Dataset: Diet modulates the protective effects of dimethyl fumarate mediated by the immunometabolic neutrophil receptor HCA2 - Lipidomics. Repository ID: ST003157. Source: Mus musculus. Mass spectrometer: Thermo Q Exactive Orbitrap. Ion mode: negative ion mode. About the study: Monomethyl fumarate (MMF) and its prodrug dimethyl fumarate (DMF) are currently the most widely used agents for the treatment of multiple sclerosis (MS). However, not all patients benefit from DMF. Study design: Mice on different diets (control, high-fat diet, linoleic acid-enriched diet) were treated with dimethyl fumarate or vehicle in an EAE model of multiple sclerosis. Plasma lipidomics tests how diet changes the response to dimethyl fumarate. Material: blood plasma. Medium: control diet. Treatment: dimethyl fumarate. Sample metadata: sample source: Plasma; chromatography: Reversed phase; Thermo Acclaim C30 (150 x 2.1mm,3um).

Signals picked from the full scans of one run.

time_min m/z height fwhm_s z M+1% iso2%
1.20 1665.827 3.5e5 11 - - -
1.23 1519.823 6.9e5 12 - - -
1.23 500.852 6.8e5 11 - - -
1.23 1343.714 6.6e5 12 - - -
1.23 1475.793 5.9e5 13 - - -
1.23 1563.847 5.8e5 13 - - -
1.23 1299.690 5.5e5 12 - - -
1.23 492.821 5.2e5 7 - - -
1.23 1477.797 5.2e5 9 - - -
1.23 510.880 5.2e5 10 - - -
1.23 584.814 5.2e5 11 - - -
1.23 558.811 4.7e5 11 - - -
1.23 578.868 4.6e5 7 - - -
1.23 1608.875 4.5e5 11 - - -
1.23 1565.850 4.3e5 11 - - -
1.23 1652.902 4.3e5 11 - - -
1.23 594.842 3.9e5 7 - - -
1.23 1211.642 3.7e5 9 - - -
1.23 1445.699 3.3e5 9 1 81 -
1.23 516.825 3.1e5 11 - - -
1.23 552.773 3.1e5 14 - - -
1.23 1255.666 2.8e5 9 - - -
1.23 1257.663 2.4e5 12 - - -
1.27 1433.773 5.2e5 9 - - -
1.27 498.766 4.3e5 9 - - -
1.27 364.023 2.4e5 9 - - -
1.31 395.095 4.5e5 14 - - -
1.31 333.007 2.9e5 12 - - -
1.36 321.043 6.8e5 14 - - -
1.36 1256.670 2.7e5 12 - - -
1.40 450.119 3.3e5 11 - - -
1.44 665.089 7.1e5 26 - - -
1.44 627.138 6.7e5 21 - - -
1.44 621.121 6.7e5 11 - - -
1.44 361.202 6.1e5 12 - - -
1.44 703.041 4.5e5 23 - - -
1.44 311.020 1.7e5 12 - - -
1.49 449.275 4.6e5 11 - - -
1.49 693.084 2.6e5 23 - - -
1.49 292.079 2.0e5 19 - - -
1.55 347.003 6.6e5 34 - - -
1.55 283.155 4.8e5 19 - - -
1.55 315.127 4.1e5 7 - - -
1.55 671.102 4.0e5 27 - - -
1.55 731.036 2.6e5 27 - - -
1.55 995.129 2.6e5 18 - - -
1.58 709.055 4.1e5 27 - - -
1.58 979.163 3.7e5 13 - - -
1.58 305.142 3.2e5 10 - - -
1.58 957.178 2.9e5 16 - - -
1.58 725.023 2.5e5 24 - - -
1.58 556.325 2.3e5 10 - - -
1.58 316.044 2.3e5 39 - - -
1.62 365.023 7.2e5 10 - - -
1.62 309.040 2.5e5 10 - - -
1.62 1010.092 1.8e5 12 - - -
1.62 747.006 1.8e5 28 - - -
1.62 1032.075 1.7e5 17 - - -
1.66 395.243 4.2e5 12 - - -
1.66 431.220 2.9e5 10 - - -
1.66 1017.113 2.0e5 18 - - -
1.66 348.999 1.7e5 34 - - -
1.66 1048.043 1.2e5 15 - - -
1.71 313.238 6.0e5 24 - - -
1.71 311.222 3.7e5 15 1 22 -
1.71 293.175 3.5e5 13 - - -
1.71 345.999 3.1e5 40 - - -
1.71 761.354 1.9e5 8 - - -
1.73 420.218 2.6e5 12 - - -
1.73 349.238 2.4e5 9 - - -
1.73 263.165 1.7e5 17 - - -
1.73 988.109 1.5e5 22 - - -
1.73 418.999 1.2e5 39 - - -
1.73 705.040 1.1e5 16 - - -
1.78 1054.057 1.3e5 18 - - -
1.78 740.993 1.2e5 21 - - -
1.78 387.275 1.2e5 15 - - -
1.78 737.048 1.0e5 24 - - -
1.78 343.973 9.3e4 31 - - -
1.80 1026.059 1.1e5 23 - - -
1.80 1047.034 9.5e4 30 - - -
1.80 1025.052 8.6e4 19 - - -
1.80 391.285 8.0e4 13 - - -
1.80 583.256 6.7e4 9 - - -
1.83 696.019 1.3e5 39 - - -
1.83 1016.104 1.0e5 17 - - -
1.83 499.285 9.9e4 12 - - -
1.83 742.993 6.6e4 18 - - -
1.83 688.073 6.2e4 12 - - -
1.86 683.057 1.6e5 25 - - -
1.86 655.443 1.2e5 22 - - -
1.86 685.289 6.8e4 12 - - -
1.88 485.327 7.0e4 7 - - -
1.92 277.181 1.3e5 9 - - -
1.92 687.318 7.7e4 7 - - -
1.94 702.032 1.4e5 36 - - -
1.94 403.065 1.3e5 8 - - -
1.94 688.998 8.9e4 32 - - -
1.94 329.039 6.3e4 25 - - -
1.97 457.332 2.5e5 13 1 38 -
1.97 718.002 1.1e5 23 - - -
1.97 727.021 6.3e4 12 - - -
1.97 1061.073 5.4e4 8 - - -
1.97 674.007 5.3e4 11 - - -
2.01 1092.006 9.2e4 10 - - -
2.01 778.967 7.2e4 14 - - -
2.01 315.051 5.1e4 8 - - -
2.01 497.167 4.9e4 10 - - -
2.01 309.207 4.8e4 20 - - -
2.03 297.152 3.9e5 11 - - -
2.03 710.979 1.6e5 28 - - -
2.03 536.299 1.1e5 15 - - -
2.03 368.984 9.5e4 33 - - -
2.03 724.014 8.6e4 16 - - -
2.03 547.957 5.9e4 23 - - -
2.05 485.069 3.2e5 10 1 24 -
2.09 285.207 4.6e4 10 - - -
2.14 550.294 1.3e5 12 - - -
2.14 654.303 6.5e4 7 - - -
2.17 610.315 2.7e5 12 1 34 -
2.17 501.300 2.1e5 9 - - -
2.20 315.253 3.9e5 12 - - -
2.20 309.174 3.5e5 12 - - -
2.20 483.311 1.4e5 7 - - -
2.20 326.187 1.3e5 14 - - -
2.20 301.217 6.0e4 10 - - -
2.26 311.222 2.0e5 9 - - -
2.26 643.289 1.9e5 14 - - -
2.26 761.506 9.8e4 12 - - -
2.31 452.278 4.4e5 9 - - -
2.31 277.217 6.7e4 10 - - -
2.35 455.316 6.8e5 14 - - -
2.40 353.200 3.7e5 11 - - -
2.87 552.330 7.2e5 11 - - -
2.91 676.304 6.9e5 11 1 34 -
2.91 305.248 5.8e5 11 - - -
2.91 615.348 5.6e5 11 - - -
2.91 597.304 4.4e5 11 - - -
2.95 530.302 4.6e5 11 - - -
3.29 610.371 5.3e5 11 - - -
3.29 546.181 4.9e5 11 - - -
3.34 702.320 6.4e5 11 - - -
3.34 484.330 4.1e5 11 - - -
3.38 553.324 3.2e5 8 - - -
3.43 524.335 5.7e5 11 1 27 -
3.43 315.041 3.7e5 34 - - -
3.43 2015.225 2.9e5 13 - - -
3.47 1838.118 6.0e5 19 1 77 57
3.47 653.405 5.9e5 11 1 47 -
3.47 464.313 5.0e5 14 1 30 -
3.47 1926.168 4.8e5 14 1 100 -
3.47 1882.142 4.4e5 16 1 102 74
3.47 1970.191 4.0e5 11 1 109 79
3.47 701.426 1.7e5 13 - - -
3.52 1750.067 5.5e5 16 1 88 -
3.52 1794.092 4.9e5 16 1 96 52
3.52 378.240 2.5e5 22 - - -
3.52 505.313 6.1e4 19 - - -
3.56 1706.043 4.6e5 16 1 101 41
3.61 622.333 4.3e5 17 1 33 -
3.61 1662.015 3.9e5 19 1 87 48
3.61 1617.987 3.7e5 14 1 78 41
3.61 690.321 2.7e5 14 - - -
3.61 594.339 2.4e5 11 - - -
3.61 1573.962 2.3e5 17 1 94 49
3.61 344.997 1.5e5 29 - - -
3.61 463.290 1.3e5 14 - - -
3.61 1123.508 1.0e5 11 - - -
3.61 544.317 8.2e4 11 - - -
3.61 662.326 8.1e4 11 - - -
3.65 1229.329 4.4e5 19 1 77 37
3.65 682.149 3.9e5 19 1 43 -
3.65 750.136 2.7e5 17 1 46 -
3.65 413.305 2.2e5 11 - - -
3.65 269.248 2.0e5 19 1 17 -
3.65 1529.937 1.9e5 11 1 65 -
3.65 494.288 1.9e5 11 - - -
3.65 674.218 1.7e5 17 - - -
3.65 758.308 1.3e5 14 - - -
3.65 300.004 1.1e5 26 - - -
3.65 826.295 1.0e5 11 - - -
3.65 568.176 9.1e4 14 - - -
3.65 894.283 7.0e4 11 - - -
3.65 636.143 6.5e4 11 - - -
3.65 585.157 5.9e4 11 - - -
3.70 602.161 7.3e5 21 1 38 9
3.70 674.184 2.0e5 16 - - -
3.70 466.294 1.8e5 11 - - -
3.70 658.171 1.3e5 19 - - -
3.70 1485.911 1.2e5 11 - - -
3.70 453.262 1.1e5 11 - - -
3.70 818.123 1.0e5 11 - - -
3.70 540.161 7.8e4 11 - - -
3.70 586.165 7.5e4 19 - - -
3.75 580.361 4.5e5 15 - - -
3.75 485.068 4.2e5 10 - - -
3.75 520.340 2.7e5 10 - - -
3.75 462.298 2.2e5 13 - - -
3.75 524.299 1.2e5 14 - - -
3.75 271.227 1.0e5 14 - - -
3.75 624.144 7.7e4 17 - - -
3.80 390.268 1.4e5 13 - - -
3.80 1063.693 1.3e5 18 - - -
3.83 535.400 5.8e5 12 1 33 -
3.87 772.323 5.9e5 12 - - -
3.87 325.184 1.7e5 21 - - -
3.87 341.999 8.2e4 26 - - -
3.87 297.243 6.3e4 24 - - -
3.97 558.332 7.2e5 22 - - -
4.02 293.175 4.7e5 15 - - -
4.05 509.289 4.7e5 13 - - -
4.07 1596.022 5.9e5 7 - - -
4.12 1363.671 5.7e5 8 - - -
4.12 548.296 5.6e5 10 1 19 -
4.12 1071.657 4.7e5 7 - - -
4.12 537.415 3.8e5 8 - - -
4.16 840.311 5.2e5 7 1 29 -
4.16 279.232 2.3e5 7 - - -
4.16 626.319 1.7e5 7 - - -
4.16 713.129 1.6e5 5 - - -
4.16 1003.333 1.3e5 7 - - -
4.16 339.199 1.3e5 12 - - -
4.16 380.160 1.1e5 5 - - -
4.18 908.299 3.7e5 8 1 39 -
4.18 976.286 2.8e5 6 - - -
4.18 952.326 1.4e5 4 - - -
4.18 762.294 1.2e5 8 - - -
4.18 684.271 9.9e4 4 - - -
4.18 898.269 9.7e4 6 - - -
4.18 1500.652 9.7e4 4 - - -
4.18 541.334 8.6e4 15 - - -
4.18 1093.303 8.0e4 6 - - -
4.18 1072.319 7.8e4 4 - - -
4.18 405.188 7.4e4 4 - - -
4.18 369.300 6.1e4 4 - - -
4.21 825.106 3.8e5 10 1 47 27
4.21 441.202 1.9e5 8 - - -
4.21 1044.273 1.6e5 8 1 44 -
4.21 1112.261 8.7e4 9 - - -
4.21 620.392 7.5e4 8 - - -
4.21 1020.313 7.4e4 5 - - -
4.21 560.372 6.3e4 5 - - -
4.21 797.111 5.6e4 6 - - -
4.21 483.194 4.3e4 5 - - -
4.23 398.233 3.0e5 6 - - -
4.23 655.159 1.4e5 7 1 54 34
4.23 481.331 4.0e4 7 - - -
4.23 445.332 3.6e4 7 - - -
4.26 396.217 5.0e5 10 1 24 -
4.26 589.447 1.2e5 6 1 43 -
4.26 619.458 9.5e4 5 1 38 -
4.26 744.047 6.6e4 5 - - -
4.26 1106.620 5.0e4 6 1 71 -
4.26 497.330 3.9e4 8 - - -
4.29 605.238 3.6e5 9 1 39 8
4.29 859.537 2.4e5 7 1 53 -
4.29 627.220 1.7e5 9 1 45 -
4.29 649.202 1.5e5 9 1 45 -
4.29 492.345 9.4e4 12 1 27 -
4.29 673.226 8.4e4 9 1 28 -
4.29 552.367 8.2e4 12 - - -
4.29 494.327 6.8e4 9 1 33 -
4.29 875.530 6.5e4 12 1 62 -
4.29 741.213 5.6e4 6 - - -
4.29 671.183 4.9e4 6 - - -
4.29 1128.602 4.7e4 6 - - -
4.29 972.224 4.1e4 7 - - -
4.32 873.516 6.8e4 9 1 72 -
4.34 522.321 2.0e5 10 1 25 -
4.34 507.348 4.3e4 7 - - -
4.38 494.362 7.3e5 11 1 26 4
4.38 554.383 6.1e5 11 1 31 6
4.38 481.299 4.0e5 9 1 32 6
4.38 650.366 3.3e5 11 1 31 -
4.38 718.353 2.1e5 13 1 34 -
4.38 297.280 1.8e5 14 1 23 -
4.38 491.323 1.3e5 14 1 35 -
4.38 622.371 8.2e4 11 1 28 -
4.38 1058.291 7.2e4 13 1 48 -
4.38 1194.264 5.2e4 9 1 36 -
4.41 463.289 1.7e5 11 1 24 -
4.41 981.130 1.6e5 8 1 60 32
4.41 786.341 1.6e5 11 1 39 -
4.41 922.315 1.2e5 20 1 31 -
4.41 854.328 1.1e5 13 - - -
4.41 998.120 6.1e4 9 1 40 -
4.41 737.163 5.8e4 7 1 65 34
4.41 971.102 5.6e4 9 1 61 78
4.41 485.069 5.4e4 9 - - -
4.41 690.358 5.2e4 11 1 37 -
4.41 532.302 4.6e4 9 - - -
4.41 580.399 4.0e4 9 - - -
4.41 758.345 3.7e4 11 - - -
4.41 467.374 3.5e4 7 - - -
4.43 313.079 8.6e4 9 - - -
4.43 727.134 8.1e4 7 1 52 93
4.43 754.153 7.7e4 9 1 58 -
4.43 297.047 6.3e4 11 - - -
4.43 524.336 6.3e4 9 1 34 -
4.43 535.348 4.4e4 14 1 38 -
4.43 781.189 4.2e4 7 1 75 -
4.47 466.331 3.4e5 10 1 25 -
4.47 1045.672 1.5e5 10 1 65 19
4.50 722.463 7.1e4 11 1 36 -
4.50 299.259 5.4e4 11 - - -
4.50 534.318 3.7e4 7 - - -
4.50 565.448 3.7e4 16 1 38 -
4.53 776.516 5.1e4 7 1 70 -
4.53 511.346 4.7e4 9 - - -
4.55 637.290 4.1e4 14 1 39 -
4.57 569.302 7.7e4 12 1 41 -
4.57 452.279 6.3e4 7 1 22 -
4.57 670.447 4.2e4 7 1 42 -
4.57 705.277 4.0e4 12 1 53 -
4.57 692.429 3.7e4 7 - - -
4.59 591.464 3.6e5 9 1 39 -
4.59 423.327 1.5e5 8 1 30 -
4.59 613.446 9.8e4 9 1 41 -
4.65 463.289 2.7e5 9 1 30 -
4.65 562.283 5.2e4 9 - - -
4.65 485.338 4.6e4 9 - - -
4.65 613.280 4.5e4 9 - - -
4.65 665.356 3.7e4 28 - - -
4.65 681.268 3.6e4 9 1 46 -
4.65 531.277 3.6e4 9 - - -
4.67 1165.686 2.6e5 9 1 70 33
4.67 545.293 1.2e5 9 1 38 -
4.67 929.580 1.1e5 11 1 67 -
4.67 340.211 7.6e4 9 - - -
4.67 632.925 5.3e4 15 - - -
4.67 749.255 4.6e4 9 - - -
4.70 1027.662 3.9e5 9 1 63 23
4.70 967.573 1.7e5 9 1 73 49
4.70 656.886 1.2e5 22 - - -
4.70 994.592 1.2e5 9 1 61 25
4.70 323.220 1.1e5 7 - - -
4.70 931.595 1.0e5 9 1 57 -
4.70 871.575 8.1e4 8 - - -
4.70 1095.650 6.8e4 9 1 67 -
4.70 475.328 6.2e4 11 1 28 -
4.70 751.921 6.1e4 16 - - -
4.70 977.602 6.0e4 7 1 54 -
4.70 578.870 5.1e4 26 - - -
4.70 670.902 4.8e4 19 - - -
4.70 255.233 4.7e4 11 - - -
4.70 646.858 4.3e4 20 - - -
4.70 564.936 4.0e4 28 - - -
4.70 819.909 3.6e4 19 - - -
4.75 355.158 2.8e5 9 - - -
4.75 520.911 2.0e5 16 1 9 -
4.75 515.330 1.3e5 11 1 45 -
4.75 547.958 1.2e5 26 1 21 -
4.75 378.154 8.3e4 14 - - -
4.75 615.945 8.0e4 35 1 19 -
4.75 602.914 7.8e4 22 1 18 -
4.75 534.926 7.6e4 17 - - -
4.75 452.923 7.4e4 19 - - -
4.75 683.933 7.3e4 16 1 18 -
4.75 510.882 5.9e4 14 - - -
4.75 834.552 4.1e4 20 1 59 -
4.77 528.349 2.9e5 8 1 41 -
4.77 281.249 2.0e5 9 1 19 -
4.77 293.176 1.5e5 14 1 19 -
4.77 349.236 1.3e5 11 1 25 -
4.77 366.226 9.9e4 7 1 20 -
4.77 585.487 9.0e4 7 1 29 -
4.77 825.150 5.8e4 7 - - -
4.77 993.413 5.6e4 7 - - -
4.77 757.162 5.5e4 7 - - -
4.77 721.463 4.9e4 7 - - -
4.77 689.174 4.4e4 7 - - -
4.77 621.186 4.2e4 7 - - -
4.77 362.167 4.2e4 13 - - -
4.77 915.525 4.2e4 7 - - -
4.77 553.199 4.1e4 8 - - -
4.77 1061.400 4.0e4 7 - - -
4.77 925.426 3.9e4 7 - - -
4.77 485.211 3.8e4 8 - - -
4.77 419.000 3.7e4 30 - - -
4.77 316.045 3.6e4 19 - - -
4.81 708.489 2.9e5 8 1 43 14
4.81 622.410 2.7e5 11 1 37 6
4.81 936.333 1.0e5 11 1 48 -
4.81 441.088 9.7e4 17 - - -
4.81 311.296 8.8e4 11 - - -
4.81 734.504 6.3e4 14 1 55 -
4.81 709.433 5.6e4 11 - - -
4.81 411.207 5.0e4 8 - - -
4.81 442.091 4.7e4 8 - - -
4.81 789.450 4.3e4 8 1 55 -
4.83 562.388 2.2e5 11 1 32 -
4.83 664.382 2.0e5 11 1 30 11
4.83 732.370 1.6e5 11 1 37 -
4.83 701.527 1.6e5 10 1 48 22
4.83 800.357 1.3e5 10 1 32 -
4.83 868.345 1.1e5 10 1 32 -
4.83 1072.307 5.3e4 11 1 45 -
4.83 690.397 4.6e4 10 - - -
4.83 1140.295 4.4e4 10 - - -
4.83 758.385 3.5e4 10 - - -
